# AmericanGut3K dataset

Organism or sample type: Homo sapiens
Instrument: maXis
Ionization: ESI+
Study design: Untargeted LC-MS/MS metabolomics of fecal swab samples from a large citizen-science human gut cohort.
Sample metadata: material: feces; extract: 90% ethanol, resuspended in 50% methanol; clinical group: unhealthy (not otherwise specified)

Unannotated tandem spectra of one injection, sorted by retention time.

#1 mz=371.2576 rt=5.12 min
| m/z | rel. int. |
|---|---|
| 353.245 | 323 |
| 335.240 | 145 |
| 325.252 | 999 |
| 325.194 | 89 |
| 307.217 | 145 |
| 307.057 | 98 |
| 277.196 | 92 |
| 215.169 | 92 |
| 211.149 | 218 |
| 194.157 | 101 |
| 159.118 | 129 |
| 153.061 | 89 |
| 145.098 | 141 |
| 144.098 | 92 |
| 135.118 | 135 |
| 133.090 | 86 |
| 97.098 | 114 |
| 95.084 | 98 |

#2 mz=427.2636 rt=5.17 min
| m/z | rel. int. |
|---|---|
| 425.188 | 57 |
| 391.287 | 64 |
| 286.250 | 326 |
| 285.242 | 999 |
| 254.247 | 71 |
| 229.216 | 125 |
| 145.104 | 68 |
| 131.086 | 54 |

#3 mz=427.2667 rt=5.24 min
| m/z | rel. int. |
|---|---|
| 427.267 | 98 |
| 409.256 | 58 |
| 408.252 | 148 |
| 365.210 | 65 |
| 287.249 | 47 |
| 286.245 | 150 |
| 285.243 | 999 |
| 254.247 | 106 |
| 216.065 | 61 |

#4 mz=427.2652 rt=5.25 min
| m/z | rel. int. |
|---|---|
| 427.265 | 106 |
| 409.253 | 58 |
| 408.252 | 184 |
| 365.209 | 75 |
| 287.247 | 40 |
| 286.247 | 196 |
| 285.243 | 999 |
| 254.247 | 101 |
| 216.064 | 49 |
| 155.011 | 45 |

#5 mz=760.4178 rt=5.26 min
| m/z | rel. int. |
|---|---|
| 757.497 | 56 |
| 757.444 | 54 |
| 757.001 | 54 |
| 716.322 | 65 |
| 715.303 | 141 |
| 671.392 | 65 |
| 451.362 | 58 |
| 451.247 | 62 |
| 449.246 | 159 |
| 448.242 | 999 |
| 406.206 | 104 |
| 405.202 | 401 |
| 298.169 | 61 |
| 286.229 | 56 |
| 285.240 | 256 |
| 173.090 | 54 |
| 164.011 | 54 |
| 133.085 | 80 |

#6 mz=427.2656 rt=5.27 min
| m/z | rel. int. |
|---|---|
| 427.267 | 93 |
| 408.252 | 220 |
| 365.210 | 108 |
| 286.247 | 218 |
| 285.243 | 999 |
| 254.249 | 113 |
| 216.065 | 61 |

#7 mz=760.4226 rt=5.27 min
| m/z | rel. int. |
|---|---|
| 758.443 | 175 |
| 757.442 | 359 |
| 757.357 | 130 |
| 659.393 | 124 |
| 449.248 | 293 |
| 448.237 | 848 |
| 447.308 | 121 |
| 405.202 | 999 |
| 405.147 | 238 |
| 403.975 | 118 |
| 387.190 | 127 |
| 285.243 | 577 |
| 253.130 | 136 |
| 173.089 | 127 |
| 150.119 | 118 |
| 133.088 | 269 |
| 128.059 | 130 |
| 87.047 | 124 |

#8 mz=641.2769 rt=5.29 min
| m/z | rel. int. |
|---|---|
| 641.286 | 106 |
| 639.299 | 70 |
| 638.450 | 46 |
| 321.234 | 156 |
| 320.231 | 683 |
| 319.227 | 999 |
| 302.221 | 109 |
| 301.216 | 157 |
| 283.206 | 59 |
| 274.225 | 228 |
| 273.222 | 294 |
| 256.214 | 96 |
| 255.210 | 222 |
| 191.144 | 41 |
| 165.129 | 47 |
| 159.118 | 49 |
| 121.100 | 65 |

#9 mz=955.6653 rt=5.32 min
| m/z | rel. int. |
|---|---|
| 638.452 | 62 |
| 637.447 | 151 |
| 320.232 | 202 |
| 319.227 | 999 |
| 301.217 | 204 |
| 274.225 | 66 |
| 273.221 | 270 |
| 255.211 | 104 |

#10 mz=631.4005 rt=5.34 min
| m/z | rel. int. |
|---|---|
| 337.238 | 46 |
| 320.230 | 80 |
| 319.228 | 999 |
| 302.219 | 84 |
| 301.215 | 230 |
| 283.204 | 62 |
| 273.222 | 281 |
| 255.214 | 82 |
| 241.202 | 47 |
| 191.143 | 42 |
| 165.128 | 50 |
| 121.102 | 107 |

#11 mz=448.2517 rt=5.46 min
| m/z | rel. int. |
|---|---|
| 448.246 | 999 |
| 444.143 | 212 |
| 426.218 | 142 |
| 426.129 | 171 |
| 419.177 | 392 |
| 402.173 | 139 |
| 401.175 | 231 |
| 365.140 | 133 |
| 311.253 | 190 |
| 280.267 | 149 |
| 277.001 | 183 |
| 258.998 | 228 |
| 191.105 | 145 |
| 185.131 | 161 |
| 172.117 | 145 |
| 135.081 | 142 |
| 132.010 | 174 |
| 105.074 | 126 |

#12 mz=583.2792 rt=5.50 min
| m/z | rel. int. |
|---|---|
| 583.277 | 999 |
| 581.410 | 172 |
| 581.293 | 951 |
| 581.232 | 188 |
| 539.221 | 159 |
| 524.260 | 162 |
| 523.255 | 185 |
| 521.273 | 589 |
| 463.228 | 181 |
| 461.247 | 334 |
| 403.212 | 165 |
| 261.190 | 175 |
| 215.147 | 178 |
| 201.166 | 207 |
| 173.130 | 127 |
| 145.102 | 216 |
| 133.088 | 165 |
| 118.085 | 130 |
